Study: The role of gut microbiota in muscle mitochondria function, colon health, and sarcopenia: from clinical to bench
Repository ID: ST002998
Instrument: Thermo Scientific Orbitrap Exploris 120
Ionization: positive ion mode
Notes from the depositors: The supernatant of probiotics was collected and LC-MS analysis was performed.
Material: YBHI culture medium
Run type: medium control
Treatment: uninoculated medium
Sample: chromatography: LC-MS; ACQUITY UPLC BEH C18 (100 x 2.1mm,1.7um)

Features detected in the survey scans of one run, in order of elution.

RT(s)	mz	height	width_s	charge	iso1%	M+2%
26	315.2	7.6e5	4	-	-	-
26	229.1	2.5e6	3	-	-	-
26	255.1	2.1e6	3	-	-	-
26	174.1	1.6e6	3	-	-	-
26	104.1	8.6e5	2	-	-	-
26	161.1	6.9e5	4	-	-	-
26	316.2	6.8e5	5	-	-	-
26	231.1	6.6e5	5	-	-	-
26	114.1	6.2e5	4	-	-	-
26	190.1	5.6e5	3	-	-	-
26	112.1	3.2e5	4	-	-	-
26	133.1	3.1e5	7	-	-	-
27	154.1	3.2e6	3	-	-	-
27	232.1	1.3e6	3	-	-	-
27	267.2	1.3e6	3	1	27	-
27	210.1	1.1e6	3	-	-	-
27	325.2	9.5e5	3	1	18	-
27	219.1	8.4e5	11	-	-	-
27	203.1	8.1e5	4	-	-	-
27	136.1	7.6e5	5	-	-	-
27	334.2	6.3e5	4	-	-	-
27	217.1	6.3e5	3	-	-	-
27	271.1	6.2e5	5	-	-	-
27	135.1	6.2e5	3	-	-	-
27	178.1	4.0e5	5	-	-	-
27	278.2	3.9e5	5	-	-	-
27	187.1	3.9e5	9	-	-	-
27	376.2	3.3e5	2	-	-	-
28	244.2	3.5e6	4	-	-	-
28	209.1	2.7e6	3	-	-	-
28	157.1	2.4e6	3	-	-	-
28	130.1	2.2e6	3	-	-	-
28	215.1	2.2e6	3	-	-	-
28	221.1	1.9e6	3	-	-	-
28	235.1	1.8e6	3	-	-	-
28	251.2	1.4e6	2	-	-	-
28	160.1	1.1e6	3	-	-	-
28	84.1	9.7e5	3	-	-	-
28	307.1	9.2e5	3	-	-	-
28	90.1	8.1e5	7	-	-	-
28	138.1	7.3e5	5	-	-	-
28	373.2	6.5e5	2	-	-	-
28	264.2	6.1e5	3	-	-	-
28	266.2	5.0e5	3	-	-	-
28	571.4	4.0e5	3	-	-	-
28	323.1	3.7e5	3	-	-	-
28	338.1	3.6e5	3	-	-	-
28	330.3	3.6e5	3	-	-	-
28	208.1	3.4e5	5	-	-	-
28	398.2	3.3e5	3	-	-	-
28	311.1	3.0e6	3	1	18	-
28	163.1	2.5e6	7	-	-	-
28	226.1	2.2e6	3	-	-	-
28	120.1	2.2e6	3	-	-	-
28	213.2	2.0e6	3	-	-	-
28	318.1	1.9e6	2	-	-	-
28	196.1	1.7e6	3	-	-	-
28	269.2	1.1e6	3	-	-	-
28	185.1	1.1e6	3	-	-	-
28	204.1	9.0e5	3	-	-	-
28	303.2	8.2e5	3	-	-	-
28	194.1	8.0e5	3	-	-	-
28	207.1	6.0e5	12	-	-	-
28	247.1	4.9e5	7	-	-	-
28	308.2	4.8e5	3	-	-	-
28	282.1	4.0e5	5	-	-	-
28	374.2	3.4e5	3	-	-	-
28	343.2	3.3e5	4	-	-	-
28	340.1	2.8e5	5	-	-	-
29	205.1	1.8e6	3	1	19	-
29	321.2	1.7e6	4	-	-	-
29	277.2	1.7e6	3	-	-	-
29	659.5	7.9e5	3	-	-	-
29	366.1	7.8e5	2	-	-	-
29	341.2	7.5e5	3	-	-	-
29	253.2	7.5e5	3	-	-	-
29	319.2	7.1e5	3	-	-	-
29	121.1	5.6e5	4	-	-	-
29	137.1	5.4e5	7	-	-	-
29	122.1	4.7e5	4	-	-	-
29	142.1	3.9e5	5	-	-	-
30	182.1	4.0e6	3	-	-	-
30	227.1	3.3e6	3	-	-	-
30	115.0	3.3e6	3	-	-	-
30	145.1	4.4e5	5	-	-	-
30	258.1	2.0e6	3	-	-	-
30	521.2	1.9e6	4	1	32	-
30	188.1	1.1e6	3	-	-	-
30	320.2	1.0e6	3	-	-	-
30	332.2	6.6e5	3	-	-	-
30	240.2	6.5e5	5	-	-	-
30	703.5	4.7e5	3	-	-	-
30	372.1	4.5e5	3	-	-	-
30	295.1	4.5e5	5	-	-	-
30	377.1	3.9e5	4	-	-	-
30	354.1	2.5e5	3	-	-	-
31	195.1	3.7e6	5	-	-	-
31	83.1	3.5e6	3	-	-	-
31	350.1	3.2e6	3	1	21	-
31	336.2	2.8e6	3	1	17	-
31	214.1	2.6e6	3	-	-	-
31	216.2	7.9e5	5	-	-	-
31	89.1	2.8e5	9	-	-	-
32	186.1	1.7e6	3	-	-	-
32	244.2	7.4e5	5	-	-	-
32	318.3	5.2e5	3	-	-	-
32	328.1	3.7e5	12	-	-	-
32	239.1	3.2e6	3	-	-	-
32	164.1	1.5e6	3	-	-	-
32	167.1	9.7e5	4	-	-	-
32	202.1	9.1e5	5	-	-	-
32	107.1	7.8e5	3	-	-	-
32	453.3	5.2e5	7	-	-	-
32	256.2	4.5e5	3	-	-	-
32	236.1	4.4e5	7	-	-	-
32	318.1	4.1e5	5	-	-	-
33	166.1	2.7e6	3	-	-	-
33	108.0	2.2e6	4	-	-	-
33	311.2	1.2e6	4	-	-	-
33	161.1	1.0e6	3	-	-	-
33	251.1	9.5e5	3	-	-	-
33	349.2	8.5e5	4	-	-	-
33	204.1	5.9e5	4	-	-	-
33	294.2	5.5e5	3	-	-	-
33	104.1	3.2e5	3	-	-	-
34	288.1	1.9e6	3	1	22	-
34	300.2	1.5e6	4	-	-	-
34	283.2	1.3e6	4	-	-	-
34	331.1	1.0e6	3	-	-	-
34	260.1	5.9e5	7	-	-	-
34	272.1	3.2e5	3	-	-	-
34	529.3	2.5e5	4	-	-	-
34	155.1	2.0e6	7	-	-	-
34	316.1	1.0e6	4	-	-	-
34	551.2	9.2e5	4	1	34	-
34	222.1	7.1e5	10	-	-	-
34	304.1	4.4e5	4	-	-	-
35	321.2	2.4e6	5	1	15	-
35	165.1	1.7e6	4	-	-	-
35	327.2	1.4e6	3	-	-	-
35	557.3	3.1e5	10	-	-	-
35	384.2	2.6e5	7	-	-	-
36	173.1	3.4e6	4	-	-	-
36	178.1	2.6e6	4	-	-	-
36	200.1	1.7e6	4	-	-	-
36	344.2	1.6e6	3	-	-	-
36	270.2	6.8e5	5	-	-	-
36	296.1	1.1e6	3	1	15	-
36	188.1	1.1e6	4	-	-	-
36	347.2	5.6e5	4	-	-	-
36	418.3	2.5e5	5	-	-	-
37	388.3	1.9e6	3	1	21	-
37	249.1	1.8e6	3	-	-	-
37	310.1	1.4e6	3	-	-	-
37	281.1	7.7e5	3	-	-	-
37	231.1	4.4e5	5	-	-	-
37	275.1	4.2e5	4	-	-	-
37	387.2	4.2e5	3	-	-	-
37	303.1	3.6e5	6	-	-	-
38	72.1	3.4e6	4	-	-	-
38	287.2	2.8e6	7	-	-	-
38	335.2	9.7e5	5	-	-	-
38	194.1	7.7e5	4	-	-	-
38	394.2	6.8e5	3	-	-	-
38	453.3	6.8e5	9	-	-	-
38	425.2	5.6e5	3	-	-	-
38	358.3	4.5e5	11	-	-	-
38	370.2	4.4e5	4	-	-	-
38	160.1	3.2e5	4	-	-	-
38	365.2	2.4e5	5	-	-	-
38	233.1	2.1e6	3	1	20	-
38	136.1	1.5e6	4	-	-	-
38	315.2	1.4e6	5	1	19	-
38	432.3	1.3e6	3	-	-	-
38	177.1	1.2e6	3	-	-	-
38	367.1	1.1e6	3	1	36	11
38	216.1	1.0e6	3	-	-	-
38	360.2	9.3e5	5	-	-	-
38	353.2	9.2e5	5	1	25	-
38	116.1	7.0e5	3	-	-	-
38	209.1	5.6e5	5	-	-	-
38	375.2	5.4e5	3	-	-	-
38	490.3	5.4e5	5	-	-	-
38	420.2	2.7e5	4	-	-	-
38	516.3	2.5e5	3	-	-	-
39	189.1	1.0e6	5	-	-	-
39	167.1	6.9e5	5	-	-	-
39	495.2	6.6e5	3	-	-	-
39	147.1	6.3e5	3	-	-	-
39	340.2	2.5e5	5	-	-	-
40	190.1	1.5e6	3	-	-	-
40	476.3	9.2e5	3	-	-	-
40	455.3	8.6e5	3	-	-	-
40	364.2	6.6e5	4	-	-	-
40	477.2	5.6e5	4	-	-	-
40	333.2	4.8e5	7	-	-	-
40	290.1	4.8e5	4	-	-	-
40	215.1	4.7e5	4	-	-	-
40	336.2	4.6e5	5	-	-	-
40	491.3	3.9e5	3	-	-	-
40	272.1	3.5e5	3	-	-	-
40	404.3	3.5e5	5	-	-	-
40	400.3	3.3e5	5	-	-	-
40	558.2	2.9e5	3	-	-	-
40	356.2	2.8e5	13	-	-	-
40	284.1	3.7e6	3	-	-	-
40	254.1	2.3e6	3	-	-	-
40	268.2	2.1e6	4	1	24	-
40	255.1	2.0e6	4	1	22	22
40	156.1	2.0e6	4	-	-	-
40	307.2	1.9e6	5	-	-	-
40	305.2	1.8e6	5	1	26	-
40	241.1	1.3e6	5	-	-	-
40	390.2	1.2e6	4	-	-	-
40	469.3	1.1e6	5	-	-	-
40	203.1	6.7e5	4	-	-	-
40	370.3	6.1e5	3	-	-	-
40	289.1	5.9e5	4	-	-	-
40	291.1	5.1e5	3	-	-	-
40	187.1	5.0e5	3	-	-	-
40	103.1	4.8e5	8	-	-	-
40	351.2	4.5e5	5	-	-	-
40	355.2	3.2e5	7	-	-	-
41	181.1	2.7e6	3	-	-	-
41	232.2	1.2e6	3	-	-	-
41	426.2	8.2e5	4	-	-	-
41	341.3	6.0e5	9	1	37	-
41	520.3	5.0e5	3	-	-	-
41	525.2	4.1e5	3	-	-	-
41	376.2	2.7e5	6	-	-	-
42	280.1	1.7e6	7	-	-	-
42	220.1	1.6e6	3	-	-	-
42	483.3	1.5e6	3	-	-	-
42	523.4	1.4e6	6	-	-	-
42	157.1	1.3e6	4	-	-	-
42	505.3	1.2e6	6	-	-	-
42	433.1	8.8e5	3	-	-	-
42	202.2	8.4e5	5	-	-	-
43	84.1	1.4e6	4	-	-	-
44	134.1	3.7e6	7	1	16	-
44	259.1	3.2e6	5	-	-	-
44	345.2	2.3e6	3	1	36	-
44	539.3	6.3e5	5	-	-	-
44	564.4	3.2e5	5	-	-	-
44	129.1	3.2e5	12	-	-	-
44	367.1	7.8e5	3	-	-	-
45	347.1	3.3e6	4	1	15	-
45	84.1	1.9e6	5	-	-	-
45	192.1	1.7e6	5	-	-	-
46	186.1	2.3e6	7	-	-	-
46	188.1	1.2e6	4	-	-	-
46	204.1	8.4e5	5	-	-	-
46	303.1	6.2e5	12	-	-	-
47	317.2	1.0e6	4	-	-	-
47	339.2	6.0e5	7	-	-	-
47	393.3	4.4e5	6	-	-	-
47	254.1	4.4e5	3	-	-	-
47	336.1	4.2e5	3	-	-	-
48	356.3	1.9e6	15	1	20	-
48	621.3	1.1e6	9	-	-	-
48	121.1	1.0e6	3	-	-	-
48	116.1	6.0e5	7	-	-	-
48	138.1	2.7e5	5	-	-	-
48	390.2	2.5e5	3	-	-	-
48	168.1	2.9e6	5	-	-	-
48	217.1	1.2e6	11	-	-	-
48	223.1	6.8e5	5	-	-	-
48	333.1	3.8e5	3	-	-	-
48	377.2	3.7e5	11	-	-	-
48	202.1	3.3e5	4	-	-	-
48	321.1	2.7e5	5	-	-	-
49	99.1	2.8e6	5	-	-	-
49	81.0	2.2e6	5	-	-	-
49	279.1	1.2e6	5	-	-	-
49	419.2	6.8e5	5	-	-	-
49	320.2	4.7e5	9	-	-	-
49	337.2	3.4e5	4	-	-	-
49	159.1	2.7e5	9	-	-	-
49	144.1	2.6e5	7	-	-	-
50	142.1	6.9e5	5	-	-	-
50	255.1	3.9e5	5	-	-	-
50	338.2	3.8e5	9	-	-	-
50	113.1	7.9e5	5	-	-	-
50	240.1	7.2e5	5	-	-	-
50	190.1	3.6e5	8	-	-	-
51	140.1	3.2e6	8	-	-	-
51	323.1	1.8e6	5	-	-	-
51	284.1	1.3e6	6	-	-	-
51	220.1	8.0e5	7	-	-	-
51	191.1	5.5e5	9	-	-	-
51	365.2	5.0e5	4	-	-	-
51	222.1	4.5e5	5	-	-	-
51	203.0	2.5e5	5	-	-	-
52	150.1	3.1e6	5	-	-	-
52	207.2	2.0e6	4	-	-	-
52	163.1	1.1e6	6	-	-	-
52	339.1	8.5e5	5	-	-	-
52	258.1	3.9e5	6	-	-	-
52	924.3	3.0e5	11	-	-	-
52	297.1	2.5e5	3	-	-	-
52	1157.4	2.5e5	6	-	-	-
53	139.1	2.8e5	6	-	-	-
54	241.2	1.3e6	4	-	-	-
54	321.2	1.1e6	5	1	32	-
54	598.2	6.7e5	4	1	34	-
54	475.3	4.2e5	8	-	-	-
54	468.2	4.1e5	11	-	-	-
54	576.3	3.5e5	3	-	-	-
54	939.0	3.1e5	5	-	-	-
54	231.1	3.5e6	5	1	15	-
54	573.2	3.1e6	3	1	35	-
54	295.1	2.5e6	5	-	-	-
54	452.2	1.0e6	5	1	24	-
54	72.0	9.7e5	5	-	-	-
54	118.1	7.2e5	5	-	-	-
54	551.3	7.1e5	3	-	-	-
54	691.2	5.8e5	5	-	-	-
54	293.1	4.7e5	11	-	-	-
54	924.0	4.5e5	5	-	-	-
54	105.1	4.3e5	3	-	-	-
54	487.2	4.0e5	4	-	-	-
54	410.2	3.8e5	11	-	-	-
54	119.0	3.4e5	4	-	-	-
54	122.1	2.7e5	11	-	-	-
54	329.2	2.5e5	4	-	-	-
55	430.2	3.3e6	11	1	26	-
55	267.1	3.3e6	4	-	-	-
55	392.3	1.8e6	5	-	-	-
55	125.1	8.9e5	4	-	-	-
55	136.0	8.3e5	5	-	-	-
55	337.2	4.9e5	4	-	-	-
55	342.2	4.9e5	7	-	-	-
55	114.1	4.2e5	8	-	-	-
55	542.2	3.5e5	3	-	-	-
55	520.2	3.2e5	3	-	-	-
55	414.2	3.0e5	10	-	-	-
55	374.2	2.9e5	3	-	-	-
56	313.2	3.9e6	5	-	-	-
56	230.2	2.1e6	4	-	-	-
56	318.2	1.4e6	4	-	-	-
56	355.2	1.1e6	10	-	-	-
56	100.0	7.4e5	3	-	-	-
56	234.1	7.0e5	3	-	-	-
56	202.2	6.6e5	5	-	-	-
56	588.3	6.3e5	3	-	-	-
56	378.2	5.8e5	4	-	-	-
56	340.1	5.1e5	3	-	-	-
56	149.1	4.5e5	4	-	-	-
56	358.3	4.3e5	5	-	-	-
56	880.7	3.2e5	9	-	-	-
56	489.2	3.1e5	3	-	-	-
56	120.1	1.1e6	6	-	-	-
56	324.2	6.6e5	6	-	-	-
56	384.2	4.3e5	5	-	-	-
57	479.2	1.1e6	3	-	-	-
57	880.3	3.8e5	5	-	-	-
58	227.2	3.6e6	8	-	-	-
59	311.1	3.0e6	5	-	-	-
59	127.0	1.9e6	3	-	-	-
59	353.1	1.2e6	3	-	-	-
59	359.2	1.2e6	3	-	-	-
59	565.2	1.2e6	5	-	-	-
59	417.1	1.1e6	9	-	-	-
60	151.1	2.3e6	3	-	-	-
61	200.1	2.7e6	3	-	-	-
62	110.1	2.7e6	7	-	-	-
62	82.1	2.3e6	7	-	-	-
62	269.1	2.3e6	8	-	-	-
62	664.3	1.4e6	8	-	-	-
62	70.1	1.3e6	7	-	-	-
64	491.2	1.3e6	8	-	-	-
64	118.1	7.8e5	22	-	-	-
64	626.4	6.9e5	8	-	-	-
64	618.3	1.1e6	8	-	-	-
64	75.1	7.0e5	21	-	-	-
66	205.2	1.4e6	3	-	-	-
66	154.1	8.9e5	3	-	-	-
66	122.1	2.8e5	7	-	-	-
66	247.1	3.3e6	5	-	-	-
66	266.2	1.9e6	3	-	-	-
66	214.1	1.4e6	12	-	-	-
66	127.1	5.5e5	3	-	-	-
67	167.1	4.0e6	5	-	-	-
67	99.1	3.6e5	9	-	-	-
67	880.7	2.6e5	6	-	-	-
67	108.1	7.5e5	12	-	-	-
68	119.1	9.0e5	4	-	-	-
68	120.1	3.1e5	17	-	-	-
69	229.1	1.5e6	5	-	-	-
69	234.1	3.9e6	5	-	-	-
69	111.1	3.3e6	19	1	6	-
69	218.1	2.4e6	12	-	-	-
69	406.2	1.1e6	5	1	14	-
69	125.1	6.5e5	5	-	-	-
69	90.1	6.0e5	12	-	-	-
69	86.1	5.9e5	19	-	-	-
69	342.2	5.4e5	9	-	-	-
69	97.0	4.0e5	13	-	-	-
69	158.1	3.9e5	10	-	-	-
69	260.1	3.8e5	4	-	-	-
